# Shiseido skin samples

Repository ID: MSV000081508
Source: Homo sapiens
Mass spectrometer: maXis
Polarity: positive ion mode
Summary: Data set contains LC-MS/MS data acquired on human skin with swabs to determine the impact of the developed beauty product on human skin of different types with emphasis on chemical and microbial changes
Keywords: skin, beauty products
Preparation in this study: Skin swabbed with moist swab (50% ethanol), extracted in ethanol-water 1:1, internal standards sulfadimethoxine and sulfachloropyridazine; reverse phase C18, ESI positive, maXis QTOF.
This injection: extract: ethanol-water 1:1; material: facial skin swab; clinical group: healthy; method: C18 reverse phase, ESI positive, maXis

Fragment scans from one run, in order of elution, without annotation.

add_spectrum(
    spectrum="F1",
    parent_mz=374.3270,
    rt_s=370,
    data=[(240.232, 100), (374.322, 29), (192.953, 14), (355.034, 14), (307.179, 13), (241.241, 12), (263.079, 12), (308.908, 12), (263.238, 12), (327.876, 12)]
)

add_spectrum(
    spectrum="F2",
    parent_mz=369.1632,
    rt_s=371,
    data=[(369.165, 100), (190.953, 34), (322.306, 16), (172.940, 15), (136.920, 12), (351.152, 9), (184.940, 8), (290.900, 8), (156.926, 7), (301.864, 7)]
)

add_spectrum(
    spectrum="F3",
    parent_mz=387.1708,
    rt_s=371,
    data=[(369.162, 100), (387.171, 55), (370.173, 14), (370.876, 13), (190.952, 10), (352.873, 10), (316.851, 9), (333.148, 9), (368.884, 8), (369.875, 7)]
)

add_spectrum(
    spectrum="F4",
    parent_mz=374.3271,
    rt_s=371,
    data=[(374.328, 100), (240.231, 64), (284.261, 55), (283.264, 34), (230.930, 27), (307.174, 26), (329.198, 26), (348.859, 24), (372.199, 22), (372.353, 21)]
)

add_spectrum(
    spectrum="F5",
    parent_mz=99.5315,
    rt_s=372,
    data=[(97.029, 100), (88.023, 71), (79.019, 31)]
)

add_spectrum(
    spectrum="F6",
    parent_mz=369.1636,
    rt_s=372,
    data=[(369.162, 100), (172.944, 15), (190.954, 11), (351.146, 9), (154.933, 7), (352.148, 7), (208.964, 6), (359.219, 5), (136.914, 5), (367.368, 5)]
)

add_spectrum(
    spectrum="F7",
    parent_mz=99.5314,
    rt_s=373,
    data=[(88.021, 100), (79.018, 83), (97.028, 76), (87.002, 24), (91.027, 19), (88.102, 6)]
)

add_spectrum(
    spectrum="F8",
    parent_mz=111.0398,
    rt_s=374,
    data=[(97.030, 100), (88.024, 99), (79.019, 66), (75.945, 39), (92.944, 30), (90.068, 10), (89.974, 5)]
)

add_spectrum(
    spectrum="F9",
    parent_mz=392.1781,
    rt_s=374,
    data=[(369.166, 100), (387.173, 64), (190.953, 28), (351.162, 19), (172.939, 17), (344.880, 15), (297.333, 12), (388.174, 12), (308.909, 11), (154.929, 10)]
)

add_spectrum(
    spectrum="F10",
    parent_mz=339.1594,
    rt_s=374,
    data=[(339.159, 100), (142.937, 32), (320.899, 18), (263.168, 13), (269.916, 13), (235.099, 13), (209.079, 12), (337.078, 11), (290.021, 11), (336.892, 10)]
)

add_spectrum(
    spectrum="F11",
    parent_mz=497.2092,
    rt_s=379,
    data=[(497.216, 100), (293.127, 88), (275.118, 44), (174.935, 36), (403.090, 30), (236.934, 27), (484.146, 25), (325.275, 24), (254.945, 24), (451.940, 24)]
)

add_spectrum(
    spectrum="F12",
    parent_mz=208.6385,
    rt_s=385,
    data=[(167.026, 100), (192.131, 54), (190.044, 53), (191.941, 47), (182.933, 41), (149.010, 38), (205.195, 38), (137.131, 36), (190.968, 34), (123.117, 33)]
)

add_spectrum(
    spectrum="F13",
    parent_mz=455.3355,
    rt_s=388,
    data=[(455.334, 100), (453.373, 2), (112.085, 2), (452.375, 2), (323.829, 2), (360.832, 2), (127.075, 2), (453.220, 2), (430.852, 1), (173.082, 1)]
)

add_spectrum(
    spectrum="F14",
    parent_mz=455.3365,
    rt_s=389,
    data=[(455.338, 100), (433.202, 9), (451.216, 8), (334.811, 5), (453.377, 5), (375.708, 5), (151.149, 4), (111.080, 4), (390.850, 4), (383.370, 4)]
)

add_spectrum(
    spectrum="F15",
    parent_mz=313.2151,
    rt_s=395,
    data=[(313.212, 100), (311.198, 27), (311.700, 24), (213.890, 10), (161.065, 9), (289.186, 9), (277.096, 9), (160.055, 7), (251.078, 6), (289.693, 6)]
)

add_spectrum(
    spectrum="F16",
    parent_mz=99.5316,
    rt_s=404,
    data=[(88.022, 100), (97.028, 74), (78.027, 3)]
)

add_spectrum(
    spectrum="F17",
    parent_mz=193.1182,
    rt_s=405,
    data=[(149.015, 100), (174.973, 91), (111.080, 52), (188.977, 25), (176.975, 24), (125.096, 22), (141.070, 19), (155.022, 18), (165.099, 15), (95.087, 7)]
)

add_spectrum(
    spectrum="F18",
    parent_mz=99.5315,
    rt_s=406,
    data=[(88.023, 100), (97.029, 87), (79.023, 59), (88.011, 38), (82.020, 37), (74.980, 34), (79.080, 5)]
)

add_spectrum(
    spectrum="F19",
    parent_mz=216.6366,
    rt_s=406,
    data=[(167.020, 100), (196.120, 82), (198.957, 59), (149.017, 56), (205.130, 42), (133.006, 40), (112.996, 38), (109.101, 35), (95.083, 34), (197.120, 34)]
)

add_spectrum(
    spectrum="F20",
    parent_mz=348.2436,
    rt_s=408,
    data=[(320.903, 100), (185.908, 83), (348.240, 83), (255.871, 82), (263.034, 80), (206.885, 79), (311.185, 73), (271.925, 72), (262.917, 65), (254.906, 62)]
)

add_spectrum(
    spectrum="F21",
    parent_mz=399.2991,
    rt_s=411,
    data=[(399.304, 100), (268.259, 69), (311.300, 58), (339.260, 41), (380.885, 36), (284.237, 31), (397.320, 31), (309.185, 28), (269.267, 26), (290.064, 26)]
)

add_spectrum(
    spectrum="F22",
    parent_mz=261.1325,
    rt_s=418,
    data=[(261.133, 100), (248.943, 11), (220.910, 11), (205.922, 10), (161.100, 3), (153.937, 2), (256.765, 2)]
)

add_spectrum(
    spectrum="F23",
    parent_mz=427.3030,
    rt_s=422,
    data=[(427.304, 100), (325.207, 27), (326.209, 25), (343.214, 19), (347.312, 15), (234.155, 15), (307.185, 15), (376.799, 15), (281.176, 13), (89.065, 12)]
)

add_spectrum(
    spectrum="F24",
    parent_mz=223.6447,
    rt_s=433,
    data=[(212.136, 100), (203.137, 57), (213.240, 44), (184.939, 37), (167.024, 36), (137.134, 33), (193.956, 29), (200.977, 28), (109.112, 26), (194.046, 24)]
)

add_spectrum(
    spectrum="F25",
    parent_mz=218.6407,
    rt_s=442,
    data=[(167.023, 100), (207.133, 92), (217.103, 90), (131.011, 50), (149.011, 44), (216.137, 32), (136.115, 28), (177.109, 25), (198.127, 25), (112.995, 20)]
)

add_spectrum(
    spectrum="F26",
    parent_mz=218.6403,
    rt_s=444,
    data=[(217.103, 100), (167.020, 57), (109.100, 24), (157.000, 19), (167.173, 19), (173.013, 19), (217.135, 7)]
)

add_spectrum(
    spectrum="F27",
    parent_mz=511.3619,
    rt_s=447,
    data=[(511.358, 100), (507.496, 21), (498.494, 12), (508.809, 8), (311.203, 7), (442.485, 7), (467.767, 6), (507.991, 6), (456.437, 6), (413.908, 5)]
)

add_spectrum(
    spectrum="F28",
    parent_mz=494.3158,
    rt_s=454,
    data=[(364.834, 100), (323.841, 94), (124.121, 87), (309.284, 86), (428.828, 72), (285.877, 69), (363.170, 68), (339.391, 65), (492.186, 61), (472.423, 61)]
)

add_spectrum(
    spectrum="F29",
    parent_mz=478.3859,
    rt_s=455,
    data=[(478.387, 100), (333.880, 5), (387.209, 5), (419.264, 5), (476.035, 4), (465.879, 4), (283.265, 3), (363.166, 3), (95.084, 3), (419.226, 3)]
)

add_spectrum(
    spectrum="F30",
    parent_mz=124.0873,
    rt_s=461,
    data=[(124.087, 100), (91.360, 2)]
)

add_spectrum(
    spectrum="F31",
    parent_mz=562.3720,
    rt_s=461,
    data=[(562.366, 100), (377.846, 15), (447.331, 14), (559.146, 14), (241.928, 14), (314.310, 13), (480.774, 13), (253.907, 13), (528.047, 12), (379.358, 12)]
)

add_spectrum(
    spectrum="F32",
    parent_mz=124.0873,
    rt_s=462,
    data=[(124.089, 100), (123.098, 20)]
)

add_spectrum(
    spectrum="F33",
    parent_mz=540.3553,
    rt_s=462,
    data=[(540.359, 100), (133.084, 13), (498.994, 13), (466.062, 13), (526.892, 12), (254.245, 10), (365.131, 10), (359.196, 10), (466.271, 9), (203.107, 9)]
)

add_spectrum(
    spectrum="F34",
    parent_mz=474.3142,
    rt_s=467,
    data=[(474.312, 100), (184.106, 79), (86.061, 72), (378.846, 67), (432.787, 60), (271.086, 59), (352.315, 58), (213.167, 58), (378.866, 53), (468.795, 50)]
)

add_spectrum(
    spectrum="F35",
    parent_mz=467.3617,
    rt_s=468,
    data=[(465.318, 100), (407.328, 64), (467.366, 49), (408.326, 29), (332.858, 20), (423.321, 17), (459.841, 16), (451.336, 15), (358.221, 14), (465.266, 14)]
)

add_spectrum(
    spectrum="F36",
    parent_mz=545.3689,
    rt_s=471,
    data=[(545.363, 100), (543.391, 62), (81.033, 7), (499.804, 6), (99.083, 6), (365.312, 6), (444.791, 5), (158.131, 5), (510.349, 5), (383.299, 5)]
)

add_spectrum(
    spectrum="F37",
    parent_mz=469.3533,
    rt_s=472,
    data=[(469.351, 100), (297.187, 18), (412.440, 17), (422.806, 17), (85.101, 16), (329.245, 15), (407.321, 14), (270.260, 14), (226.224, 13), (467.327, 13)]
)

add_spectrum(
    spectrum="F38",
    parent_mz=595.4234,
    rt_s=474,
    data=[(595.417, 100), (311.288, 16), (297.279, 14), (239.154, 11), (293.203, 11), (581.451, 10), (213.070, 9), (462.292, 9), (593.407, 8), (562.739, 8)]
)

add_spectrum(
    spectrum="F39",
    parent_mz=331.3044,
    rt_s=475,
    data=[(331.302, 100), (313.286, 36), (198.080, 30), (329.190, 23), (151.982, 17), (240.268, 16), (314.817, 16), (313.927, 15), (233.062, 13), (167.106, 8)]
)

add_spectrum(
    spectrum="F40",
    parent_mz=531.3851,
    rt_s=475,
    data=[(529.405, 100), (499.355, 71), (500.365, 41), (516.339, 22), (221.115, 21), (322.872, 21), (311.307, 20), (395.479, 20), (424.468, 20), (436.744, 19)]
)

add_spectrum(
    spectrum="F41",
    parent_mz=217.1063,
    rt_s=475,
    data=[(217.107, 100), (200.947, 21), (174.971, 14)]
)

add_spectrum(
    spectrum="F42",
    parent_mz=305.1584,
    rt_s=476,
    data=[(305.162, 100), (264.282, 10), (248.148, 7), (276.142, 3)]
)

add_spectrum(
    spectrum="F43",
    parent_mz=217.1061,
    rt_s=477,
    data=[(217.105, 100), (174.974, 22)]
)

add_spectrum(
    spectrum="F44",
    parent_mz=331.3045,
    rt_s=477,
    data=[(331.308, 100), (313.292, 50), (117.072, 25), (95.020, 18), (295.279, 17), (251.280, 15), (245.108, 14), (313.264, 13), (314.284, 8), (313.953, 6)]
)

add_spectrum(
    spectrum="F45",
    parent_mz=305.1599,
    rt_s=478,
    data=[(305.157, 100), (303.133, 23), (258.891, 12), (286.968, 10)]
)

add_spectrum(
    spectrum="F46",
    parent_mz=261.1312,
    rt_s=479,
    data=[(261.130, 100), (235.175, 16), (220.922, 15), (238.928, 10), (233.889, 8), (79.883, 3), (157.023, 2)]
)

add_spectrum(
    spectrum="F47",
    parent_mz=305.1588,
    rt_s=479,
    data=[(305.156, 100), (239.175, 13), (263.140, 13), (157.080, 12), (303.164, 9), (286.744, 5), (302.042, 2)]
)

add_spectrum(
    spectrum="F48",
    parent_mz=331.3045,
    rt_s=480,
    data=[(331.302, 100), (313.293, 24), (329.168, 12), (162.902, 10), (296.308, 9), (313.169, 7)]
)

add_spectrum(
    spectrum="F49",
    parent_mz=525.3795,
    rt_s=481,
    data=[(525.376, 100), (522.589, 39), (511.029, 29), (461.764, 26), (190.044, 25), (271.925, 24), (243.130, 17), (270.928, 17), (159.085, 16), (506.834, 14)]
)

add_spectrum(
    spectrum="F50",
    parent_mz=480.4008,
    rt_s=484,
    data=[(480.401, 100), (147.115, 13), (391.026, 10), (184.900, 9), (381.164, 8), (212.102, 8), (312.199, 8), (476.674, 8), (281.061, 7), (142.882, 2)]
)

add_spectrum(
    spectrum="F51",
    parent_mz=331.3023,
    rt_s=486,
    data=[(331.304, 100), (139.111, 34), (165.097, 30), (314.306, 25), (99.062, 24), (146.936, 24), (149.103, 21), (127.095, 20), (313.284, 15)]
)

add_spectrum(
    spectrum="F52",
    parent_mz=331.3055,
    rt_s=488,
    data=[(331.306, 100), (313.300, 43), (189.021, 24), (288.863, 18), (117.070, 17), (107.053, 16), (329.196, 11), (285.257, 7), (102.052, 5), (324.679, 5)]
)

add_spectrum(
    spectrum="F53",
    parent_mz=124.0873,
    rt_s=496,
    data=[(124.087, 100), (124.037, 12), (123.091, 10), (124.123, 4)]
)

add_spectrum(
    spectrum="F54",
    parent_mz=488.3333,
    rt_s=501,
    data=[(488.339, 100), (351.213, 75), (469.391, 73), (297.252, 69), (206.091, 68), (408.784, 55), (485.353, 50), (349.097, 49), (367.931, 49), (430.300, 45)]
)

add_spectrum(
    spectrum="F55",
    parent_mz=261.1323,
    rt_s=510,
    data=[(261.131, 100), (184.097, 16), (220.145, 10), (205.062, 5), (220.988, 5), (163.805, 2)]
)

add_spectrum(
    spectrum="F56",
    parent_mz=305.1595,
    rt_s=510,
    data=[(305.157, 100), (265.888, 16), (266.953, 11), (303.146, 7), (157.194, 4)]
)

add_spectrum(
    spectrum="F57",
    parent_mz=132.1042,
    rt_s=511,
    data=[(108.517, 100), (99.513, 78), (100.510, 60), (91.965, 31), (90.508, 27), (86.098, 12)]
)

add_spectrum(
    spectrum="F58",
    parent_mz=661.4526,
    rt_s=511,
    data=[(661.451, 100), (206.140, 4), (659.467, 4), (309.275, 3), (615.873, 3), (650.965, 3), (157.118, 2), (215.154, 2), (127.079, 2), (659.505, 2)]
)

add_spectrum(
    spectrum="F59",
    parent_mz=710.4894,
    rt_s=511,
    data=[(710.479, 100), (309.276, 44), (707.442, 14), (544.309, 13), (707.503, 13), (632.435, 13), (139.077, 12), (265.251, 12), (310.287, 12), (177.108, 12)]
)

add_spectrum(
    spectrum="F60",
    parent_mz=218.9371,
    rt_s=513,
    data=[(218.938, 100), (200.926, 37), (90.979, 29), (202.927, 18)]
)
